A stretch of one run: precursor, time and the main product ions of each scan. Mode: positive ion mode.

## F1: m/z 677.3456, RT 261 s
mass/charge | abundance
:-: | :-:
59.062 | 86
369.350 | 35
558.150 | 43
617.177 | 999
677.348 | 962

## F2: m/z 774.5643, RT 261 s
mass/charge | abundance
:-: | :-:
184.073 | 220
754.120 | 24
756.548 | 999
774.558 | 271

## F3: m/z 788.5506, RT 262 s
mass/charge | abundance
:-: | :-:
149.027 | 26
184.073 | 539
367.323 | 26
397.295 | 42
496.336 | 40
518.336 | 27
597.501 | 134
735.513 | 25
756.548 | 462
770.509 | 41
770.563 | 999
780.568 | 157
786.054 | 51
786.104 | 34

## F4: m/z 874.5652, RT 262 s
mass/charge | abundance
:-: | :-:
184.073 | 79
534.290 | 7
574.279 | 10
648.425 | 7
753.425 | 7
775.576 | 10
812.509 | 232
814.506 | 9
814.542 | 11
838.565 | 7
843.510 | 14
856.566 | 157
871.710 | 6
874.560 | 999

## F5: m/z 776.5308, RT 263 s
mass/charge | abundance
:-: | :-:
184.073 | 180
185.077 | 54
186.077 | 21
756.553 | 21
757.557 | 30
758.558 | 999

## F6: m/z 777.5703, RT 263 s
mass/charge | abundance
:-: | :-:
184.073 | 134
185.076 | 50
186.078 | 38
757.555 | 40
758.557 | 32
759.563 | 999
777.572 | 541

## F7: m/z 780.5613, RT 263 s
mass/charge | abundance
:-: | :-:
184.073 | 66
465.260 | 5
573.497 | 9
579.497 | 15
597.505 | 168
721.498 | 148
762.538 | 28
762.573 | 7
780.566 | 999

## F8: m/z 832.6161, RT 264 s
mass/charge | abundance
:-: | :-:
184.073 | 203
756.553 | 999
774.564 | 577
782.577 | 23
800.574 | 23
814.540 | 42
814.573 | 35

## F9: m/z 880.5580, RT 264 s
mass/charge | abundance
:-: | :-:
184.073 | 61
490.389 | 13
697.497 | 46
796.526 | 8
798.547 | 8
804.549 | 179
818.509 | 7
820.556 | 9
821.488 | 123
822.559 | 184
844.576 | 49
862.583 | 88
877.717 | 14
880.565 | 999

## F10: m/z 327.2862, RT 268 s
mass/charge | abundance
:-: | :-:
57.074 | 55
77.040 | 49
98.986 | 73
151.057 | 29
152.061 | 116
153.067 | 37
168.058 | 55
174.994 | 61
209.171 | 29
215.025 | 159
250.999 | 38
251.048 | 73
291.192 | 54
327.288 | 999

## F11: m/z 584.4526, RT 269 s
mass/charge | abundance
:-: | :-:
133.066 | 55
177.091 | 548
371.206 | 122
383.332 | 144
441.320 | 36
549.504 | 19
567.391 | 33
567.472 | 32
584.451 | 999

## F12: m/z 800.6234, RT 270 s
mass/charge | abundance
:-: | :-:
184.074 | 201
185.076 | 22
782.565 | 999

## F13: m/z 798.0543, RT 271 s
mass/charge | abundance
:-: | :-:
184.073 | 235
779.538 | 30
780.552 | 999

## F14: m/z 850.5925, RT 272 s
mass/charge | abundance
:-: | :-:
184.073 | 171
832.581 | 939
850.583 | 999

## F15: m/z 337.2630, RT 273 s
mass/charge | abundance
:-: | :-:
119.085 | 326
234.952 | 917
279.080 | 999

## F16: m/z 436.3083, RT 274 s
mass/charge | abundance
:-: | :-:
98.975 | 29
149.023 | 22
374.276 | 84
376.287 | 495
391.283 | 25
392.285 | 11
394.296 | 206
401.334 | 11
419.164 | 14
419.318 | 40
436.309 | 999

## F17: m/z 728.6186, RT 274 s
mass/charge | abundance
:-: | :-:
113.133 | 30
149.023 | 336
167.033 | 105
261.149 | 43
279.159 | 111
391.284 | 999

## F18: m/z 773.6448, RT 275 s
mass/charge | abundance
:-: | :-:
184.073 | 478
185.076 | 58
376.285 | 87
394.298 | 60
419.320 | 48
435.399 | 45
436.307 | 999
436.403 | 45
755.553 | 39
771.063 | 22
773.636 | 647

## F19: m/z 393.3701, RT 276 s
mass/charge | abundance
:-: | :-:
57.072 | 49
71.088 | 49
109.101 | 208
113.130 | 45
121.027 | 49
149.023 | 999
150.026 | 899
151.028 | 563
167.033 | 153
168.036 | 109
169.039 | 87
280.159 | 78
281.166 | 87
393.372 | 360

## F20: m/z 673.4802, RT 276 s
mass/charge | abundance
:-: | :-:
125.000 | 26
184.073 | 999
335.114 | 93
335.221 | 118
336.126 | 54
336.225 | 32
336.325 | 93
338.332 | 97
447.159 | 50
494.395 | 91
548.041 | 46
560.076 | 42
656.331 | 30
656.348 | 75

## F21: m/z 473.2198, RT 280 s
mass/charge | abundance
:-: | :-:
147.022 | 112
147.115 | 48
165.031 | 66
229.001 | 46
249.066 | 66
305.036 | 65
305.132 | 155
361.095 | 99
361.190 | 328
387.149 | 27
413.263 | 47
417.158 | 999
417.256 | 249
473.225 | 419

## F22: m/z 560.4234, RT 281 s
mass/charge | abundance
:-: | :-:
88.113 | 248
141.052 | 19
367.336 | 151
368.365 | 17
369.349 | 22
385.258 | 15
385.348 | 129
399.265 | 36
413.289 | 14
441.320 | 82
525.371 | 45
525.414 | 16
543.342 | 16
560.425 | 999

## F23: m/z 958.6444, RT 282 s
mass/charge | abundance
:-: | :-:
509.185 | 79
565.244 | 109
621.309 | 999
958.642 | 466

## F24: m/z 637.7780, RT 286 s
mass/charge | abundance
:-: | :-:
215.143 | 27
223.052 | 75
271.205 | 72
279.114 | 92
335.177 | 115
397.060 | 30
453.122 | 150
509.183 | 409
565.246 | 373
621.306 | 999

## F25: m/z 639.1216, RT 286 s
mass/charge | abundance
:-: | :-:
223.052 | 67
272.209 | 68
279.114 | 85
280.118 | 65
335.177 | 97
336.181 | 109
453.122 | 99
454.126 | 115
509.184 | 228
510.187 | 267
565.247 | 136
566.249 | 367
621.309 | 169
622.310 | 999

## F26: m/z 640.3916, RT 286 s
mass/charge | abundance
:-: | :-:
223.052 | 41
279.115 | 38
280.118 | 46
336.180 | 60
337.183 | 47
454.126 | 71
455.129 | 84
509.185 | 38
510.188 | 201
511.191 | 297
566.250 | 104
567.253 | 329
622.313 | 75
623.313 | 999

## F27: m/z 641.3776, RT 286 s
mass/charge | abundance
:-: | :-:
455.128 | 39
456.131 | 31
510.186 | 28
511.190 | 90
512.194 | 159
567.251 | 45
568.256 | 160
623.315 | 49
624.318 | 999

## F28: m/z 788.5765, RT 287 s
mass/charge | abundance
:-: | :-:
184.073 | 223
770.567 | 999
788.578 | 502

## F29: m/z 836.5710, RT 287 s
mass/charge | abundance
:-: | :-:
184.073 | 223
777.452 | 26
818.568 | 901
836.575 | 999

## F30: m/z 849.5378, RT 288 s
mass/charge | abundance
:-: | :-:
184.073 | 188
185.074 | 24
219.174 | 64
534.185 | 28
622.312 | 21
831.566 | 999

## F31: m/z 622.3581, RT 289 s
mass/charge | abundance
:-: | :-:
223.051 | 174
224.055 | 91
271.205 | 85
272.209 | 110
279.114 | 149
280.118 | 124
335.177 | 123
336.180 | 167
453.122 | 165
454.125 | 276
509.184 | 367
510.188 | 999
565.247 | 126
566.250 | 770

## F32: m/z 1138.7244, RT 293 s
mass/charge | abundance
:-: | :-:
509.187 | 24
565.247 | 46
621.308 | 999
638.335 | 531
1138.721 | 215

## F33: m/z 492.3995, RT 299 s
mass/charge | abundance
:-: | :-:
60.084 | 31
102.128 | 999
251.048 | 159
307.105 | 167
307.115 | 114
325.215 | 44
363.173 | 733
378.288 | 26
419.232 | 236
419.249 | 110
475.297 | 664
475.335 | 58
475.438 | 29
492.407 | 683

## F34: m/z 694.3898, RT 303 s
mass/charge | abundance
:-: | :-:
74.099 | 41
369.361 | 32
407.259 | 30
579.534 | 999
634.166 | 106
634.480 | 38
641.502 | 91
676.492 | 39
677.383 | 74
677.442 | 96
677.508 | 76
677.538 | 39
677.571 | 29
694.395 | 480

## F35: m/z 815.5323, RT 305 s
mass/charge | abundance
:-: | :-:
163.112 | 26
184.073 | 160
185.076 | 35
219.174 | 999
353.230 | 49
362.176 | 50
369.355 | 29
413.267 | 76
580.332 | 134
630.317 | 28
658.380 | 74
686.385 | 61
797.582 | 742
798.502 | 498

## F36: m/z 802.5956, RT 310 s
mass/charge | abundance
:-: | :-:
184.074 | 187
784.583 | 999
802.593 | 344

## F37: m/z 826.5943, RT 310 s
mass/charge | abundance
:-: | :-:
184.074 | 183
808.583 | 999
826.593 | 485

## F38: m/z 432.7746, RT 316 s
mass/charge | abundance
:-: | :-:
110.975 | 24
119.090 | 49
149.024 | 28
151.077 | 37
167.036 | 24
236.137 | 23
323.217 | 102
341.180 | 999
359.196 | 359
415.315 | 77
415.360 | 92
423.768 | 78
432.776 | 442

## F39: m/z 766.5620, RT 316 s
mass/charge | abundance
:-: | :-:
184.071 | 77
293.216 | 39
359.253 | 36
367.334 | 31
369.359 | 37
383.327 | 138
384.337 | 36
607.418 | 36
713.533 | 41
731.533 | 73
748.528 | 143
748.565 | 40
749.524 | 73
766.570 | 999

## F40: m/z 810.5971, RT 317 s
mass/charge | abundance
:-: | :-:
184.073 | 218
792.588 | 705
810.595 | 999

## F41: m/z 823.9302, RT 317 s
mass/charge | abundance
:-: | :-:
184.072 | 665
640.471 | 60
640.521 | 48
641.511 | 223
764.487 | 157
765.486 | 61
765.515 | 152
785.581 | 38
799.527 | 101
805.550 | 209
805.583 | 100
805.604 | 78
806.566 | 999
810.597 | 39

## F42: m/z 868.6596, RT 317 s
mass/charge | abundance
:-: | :-:
184.073 | 416
535.317 | 80
720.538 | 116
792.563 | 243
792.588 | 442
808.507 | 74
808.578 | 999
809.586 | 197
810.600 | 647
832.591 | 237
833.614 | 212
834.615 | 162
850.609 | 151
868.661 | 566

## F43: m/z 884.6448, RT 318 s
mass/charge | abundance
:-: | :-:
184.073 | 106
808.581 | 999
826.594 | 507
884.643 | 359

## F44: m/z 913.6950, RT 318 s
mass/charge | abundance
:-: | :-:
184.073 | 99
808.582 | 999
826.593 | 670
837.613 | 26
878.635 | 31

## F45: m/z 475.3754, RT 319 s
mass/charge | abundance
:-: | :-:
151.070 | 109
163.074 | 22
177.092 | 24
191.109 | 92
249.181 | 14
251.042 | 63
303.226 | 15
345.287 | 16
363.168 | 254
397.373 | 35
415.356 | 542
419.238 | 18
445.284 | 75
475.378 | 999

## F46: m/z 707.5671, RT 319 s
mass/charge | abundance
:-: | :-:
220.176 | 6
336.331 | 6
339.120 | 5
369.361 | 8
494.490 | 27
494.500 | 9
500.490 | 8
524.458 | 7
524.500 | 124
647.309 | 9
648.493 | 249
689.488 | 6
707.562 | 999

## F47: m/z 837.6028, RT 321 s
mass/charge | abundance
:-: | :-:
184.073 | 110
185.073 | 15
219.175 | 37
506.368 | 16
564.350 | 17
619.311 | 15
654.540 | 15
777.460 | 15
777.487 | 70
799.544 | 18
808.584 | 17
819.606 | 485
826.590 | 59
837.602 | 999

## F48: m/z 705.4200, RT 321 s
mass/charge | abundance
:-: | :-:
163.112 | 283
184.073 | 734
185.074 | 221
219.173 | 658
340.355 | 648
349.348 | 79
366.373 | 650
370.352 | 75
520.209 | 123
576.272 | 90
632.331 | 753
687.559 | 74
688.398 | 296
705.428 | 999

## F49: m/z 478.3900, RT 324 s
mass/charge | abundance
:-: | :-:
88.114 | 999
137.058 | 21
336.176 | 33
371.105 | 26
383.324 | 151
401.228 | 41
443.389 | 38
461.291 | 39
478.394 | 885

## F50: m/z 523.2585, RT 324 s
mass/charge | abundance
:-: | :-:
91.057 | 46
107.049 | 132
131.051 | 66
131.084 | 77
141.072 | 80
159.022 | 61
159.081 | 548
215.085 | 154
215.099 | 42
403.216 | 78
403.376 | 58
464.341 | 114
506.459 | 43
523.258 | 999

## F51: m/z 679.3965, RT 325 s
mass/charge | abundance
:-: | :-:
59.063 | 74
184.072 | 10
340.357 | 423
621.332 | 17
621.368 | 28
662.471 | 22
677.295 | 14
679.392 | 999

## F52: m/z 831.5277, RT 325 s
mass/charge | abundance
:-: | :-:
184.073 | 79
185.081 | 26
219.176 | 92
378.164 | 30
568.342 | 65
648.533 | 35
702.379 | 26
772.534 | 52
786.500 | 547
796.572 | 26
811.588 | 44
811.632 | 26
813.610 | 659
831.538 | 999

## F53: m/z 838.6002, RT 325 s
mass/charge | abundance
:-: | :-:
184.074 | 117
431.351 | 877
542.331 | 18
655.518 | 23
779.531 | 27
780.553 | 27
809.586 | 23
810.588 | 21
820.601 | 401
828.574 | 27
838.597 | 999

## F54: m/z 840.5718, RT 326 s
mass/charge | abundance
:-: | :-:
184.073 | 126
431.349 | 32
432.354 | 52
433.356 | 31
501.380 | 17
780.548 | 49
822.596 | 379
832.607 | 23
840.576 | 999

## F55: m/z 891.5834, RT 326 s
mass/charge | abundance
:-: | :-:
184.074 | 37
219.173 | 105
363.181 | 33
525.276 | 34
614.527 | 77
743.445 | 42
782.501 | 57
782.529 | 34
799.507 | 331
804.532 | 32
804.559 | 106
832.500 | 70
833.605 | 35
891.581 | 999

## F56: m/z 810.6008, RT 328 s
mass/charge | abundance
:-: | :-:
184.073 | 228
792.587 | 819
810.596 | 999

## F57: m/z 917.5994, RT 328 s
mass/charge | abundance
:-: | :-:
217.160 | 43
219.174 | 229
306.111 | 54
469.365 | 200
470.370 | 347
471.332 | 53
471.368 | 165
524.275 | 165
552.335 | 75
575.263 | 110
631.324 | 145
770.507 | 53
826.479 | 75
917.604 | 999

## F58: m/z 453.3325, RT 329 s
mass/charge | abundance
:-: | :-:
88.113 | 15
102.130 | 10
133.087 | 5
187.036 | 182
329.654 | 6
417.360 | 16
435.380 | 57
453.330 | 999

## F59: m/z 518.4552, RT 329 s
mass/charge | abundance
:-: | :-:
88.113 | 347
159.118 | 15
201.165 | 19
213.163 | 28
367.335 | 199
385.347 | 125
421.346 | 15
431.350 | 126
431.378 | 11
483.389 | 27
501.395 | 22
516.798 | 17
516.829 | 15
518.454 | 999

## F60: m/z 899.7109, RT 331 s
mass/charge | abundance
:-: | :-:
184.074 | 25
187.036 | 40
435.381 | 31
451.892 | 25
452.393 | 26
453.335 | 999
453.389 | 887
471.370 | 32
711.522 | 24
808.600 | 36
812.625 | 25
848.571 | 27
896.891 | 30
899.700 | 493

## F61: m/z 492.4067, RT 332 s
mass/charge | abundance
:-: | :-:
102.128 | 734
102.141 | 104
251.045 | 206
307.107 | 288
307.125 | 63
363.174 | 666
378.322 | 47
411.103 | 65
419.233 | 378
419.265 | 99
429.370 | 75
475.298 | 999
475.394 | 70
492.407 | 614

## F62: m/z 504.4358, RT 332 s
mass/charge | abundance
:-: | :-:
117.036 | 84
149.019 | 20
199.114 | 54
367.338 | 100
385.251 | 22
385.327 | 32
385.357 | 76
391.287 | 33
395.335 | 22
407.327 | 33
424.370 | 45
469.370 | 741
487.378 | 49
504.434 | 999

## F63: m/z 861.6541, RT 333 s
mass/charge | abundance
:-: | :-:
184.072 | 93
413.265 | 111
414.270 | 174
415.208 | 112
415.273 | 86
470.363 | 33
588.349 | 22
770.513 | 33
802.521 | 41
843.591 | 95
843.655 | 22
844.474 | 46
844.547 | 38
861.646 | 999

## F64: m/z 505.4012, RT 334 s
mass/charge | abundance
:-: | :-:
59.063 | 639
59.090 | 14
259.168 | 14
470.368 | 213
505.396 | 999

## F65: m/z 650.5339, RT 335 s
mass/charge | abundance
:-: | :-:
243.211 | 23
261.220 | 35
335.258 | 41
337.272 | 53
339.289 | 30
523.460 | 24
597.486 | 323
615.495 | 999
650.531 | 141

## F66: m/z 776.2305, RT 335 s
mass/charge | abundance
:-: | :-:
184.070 | 43
266.998 | 46
281.050 | 88
297.083 | 51
341.018 | 102
355.070 | 292
371.101 | 357
429.089 | 146
445.117 | 181
503.107 | 105
519.136 | 59
717.446 | 64
741.195 | 123
776.228 | 999

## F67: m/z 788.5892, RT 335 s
mass/charge | abundance
:-: | :-:
184.072 | 240
367.331 | 20
367.351 | 20
369.355 | 39
730.536 | 999
732.549 | 30
756.537 | 36
770.601 | 175
771.508 | 31
788.591 | 972

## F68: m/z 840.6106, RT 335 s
mass/charge | abundance
:-: | :-:
184.072 | 185
822.598 | 999
840.604 | 886

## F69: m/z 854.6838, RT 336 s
mass/charge | abundance
:-: | :-:
149.022 | 23
184.072 | 144
185.075 | 23
391.284 | 171
429.367 | 41
447.346 | 57
577.521 | 43
836.611 | 999

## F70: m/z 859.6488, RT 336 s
mass/charge | abundance
:-: | :-:
184.073 | 83
369.352 | 18
413.267 | 317
469.326 | 62
469.356 | 38
676.532 | 24
800.521 | 53
832.604 | 21
836.635 | 16
841.578 | 16
841.630 | 16
850.606 | 33
851.597 | 49
859.643 | 999

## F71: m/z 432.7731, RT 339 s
mass/charge | abundance
:-: | :-:
86.098 | 48
125.002 | 25
163.017 | 23
166.064 | 53
166.097 | 23
167.070 | 41
181.021 | 37
283.105 | 31
323.227 | 82
341.181 | 999
359.190 | 264
359.214 | 26
377.205 | 79
423.779 | 70

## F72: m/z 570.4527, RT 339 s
mass/charge | abundance
:-: | :-:
147.117 | 22
161.130 | 30
287.272 | 23
369.351 | 999
384.145 | 28
385.146 | 34
440.205 | 45
441.211 | 99
496.271 | 23
497.270 | 108
552.328 | 21
553.333 | 351
553.424 | 26
570.451 | 300

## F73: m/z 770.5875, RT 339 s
mass/charge | abundance
:-: | :-:
184.072 | 43
349.197 | 43
367.334 | 290
369.352 | 473
370.358 | 54
383.324 | 45
611.538 | 63
699.523 | 65
717.545 | 129
735.553 | 132
752.552 | 149
753.556 | 105
753.600 | 42
770.578 | 999

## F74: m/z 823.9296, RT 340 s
mass/charge | abundance
:-: | :-:
184.070 | 999
413.253 | 319
430.372 | 610
432.768 | 367
506.351 | 794
631.505 | 394
681.390 | 716
788.602 | 550
788.628 | 990
805.585 | 826
805.608 | 445
806.536 | 556
806.552 | 779
806.618 | 668

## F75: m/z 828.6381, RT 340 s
mass/charge | abundance
:-: | :-:
184.073 | 188
185.076 | 42
808.583 | 21
810.590 | 999

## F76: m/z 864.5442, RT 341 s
mass/charge | abundance
:-: | :-:
184.073 | 57
219.177 | 8
220.179 | 11
619.036 | 6
681.460 | 9
681.488 | 12
689.386 | 7
805.473 | 106
805.509 | 11
806.575 | 31
829.605 | 15
846.606 | 231
864.547 | 999

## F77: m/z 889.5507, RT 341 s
mass/charge | abundance
:-: | :-:
612.543 | 172
770.529 | 145
787.510 | 176
802.584 | 335
802.597 | 424
807.514 | 999
813.594 | 119
829.522 | 241
830.486 | 321
830.898 | 120
831.533 | 326
831.566 | 522
871.641 | 154
889.563 | 613

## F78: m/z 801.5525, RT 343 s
mass/charge | abundance
:-: | :-:
203.143 | 67
219.174 | 999
219.927 | 22
220.144 | 53
566.356 | 26
672.399 | 23
728.460 | 97
784.522 | 390
798.974 | 38
801.547 | 512

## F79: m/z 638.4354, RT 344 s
mass/charge | abundance
:-: | :-:
88.113 | 54
223.050 | 21
271.206 | 29
279.118 | 30
335.178 | 37
453.122 | 39
509.183 | 206
565.242 | 170
621.307 | 999
638.433 | 297

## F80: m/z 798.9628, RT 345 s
mass/charge | abundance
:-: | :-:
149.023 | 209
167.034 | 94
184.073 | 237
261.147 | 73
279.158 | 110
369.351 | 66
391.283 | 999
591.483 | 43
605.458 | 33
703.510 | 35
763.582 | 100
780.561 | 493
780.613 | 35
795.984 | 34

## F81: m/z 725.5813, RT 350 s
mass/charge | abundance
:-: | :-:
542.489 | 622
666.482 | 999

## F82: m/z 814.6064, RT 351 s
mass/charge | abundance
:-: | :-:
184.073 | 144
756.549 | 999
796.609 | 103
814.607 | 429

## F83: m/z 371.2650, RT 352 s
mass/charge | abundance
:-: | :-:
86.098 | 38
118.921 | 71
136.931 | 52
162.947 | 221
180.957 | 63
184.077 | 80
222.015 | 47
240.023 | 49
259.195 | 29
264.268 | 208
268.264 | 33
354.373 | 203
362.258 | 319
371.267 | 999

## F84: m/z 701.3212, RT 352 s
mass/charge | abundance
:-: | :-:
184.074 | 999
184.091 | 172
309.224 | 297
370.339 | 81
370.356 | 407
666.516 | 873
684.477 | 553

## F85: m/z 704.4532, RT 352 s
mass/charge | abundance
:-: | :-:
125.000 | 38
184.073 | 999
185.077 | 341
686.563 | 92
702.308 | 60

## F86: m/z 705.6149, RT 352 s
mass/charge | abundance
:-: | :-:
125.000 | 25
184.074 | 999
185.077 | 355
186.078 | 158
687.568 | 50
703.317 | 29

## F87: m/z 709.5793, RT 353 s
mass/charge | abundance
:-: | :-:
184.073 | 13
185.075 | 7
186.077 | 9
383.340 | 6
496.507 | 21
502.514 | 6
520.534 | 9
526.516 | 135
650.509 | 221
650.562 | 6
692.525 | 17
707.289 | 10
709.581 | 999

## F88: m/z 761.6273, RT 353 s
mass/charge | abundance
:-: | :-:
184.073 | 244
703.573 | 999
761.621 | 110

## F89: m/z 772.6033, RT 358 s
mass/charge | abundance
:-: | :-:
184.073 | 510
185.075 | 43
333.207 | 61
351.214 | 75
367.334 | 75
369.351 | 999
383.332 | 70
601.461 | 98
701.547 | 106
712.543 | 56
719.560 | 271
737.577 | 57
744.552 | 848
745.557 | 751

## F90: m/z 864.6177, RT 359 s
mass/charge | abundance
:-: | :-:
184.073 | 145
502.328 | 25
681.417 | 20
782.563 | 28
804.515 | 61
806.567 | 819
846.611 | 306
864.612 | 999

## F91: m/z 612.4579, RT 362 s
mass/charge | abundance
:-: | :-:
133.066 | 25
135.114 | 22
147.118 | 26
161.132 | 24
355.068 | 54
369.323 | 27
369.351 | 999
370.363 | 55
487.048 | 52
556.325 | 34
595.430 | 46
595.479 | 69
595.508 | 23
612.465 | 730

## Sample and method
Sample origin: Rattus norvegicus
Treatment: caloric restriction 40%
Genotype: low capacity runner
Material: plasma
Time: 52 weeks of diet
Feeding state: Fed
Method: reversed phase LC-QTOF
Study: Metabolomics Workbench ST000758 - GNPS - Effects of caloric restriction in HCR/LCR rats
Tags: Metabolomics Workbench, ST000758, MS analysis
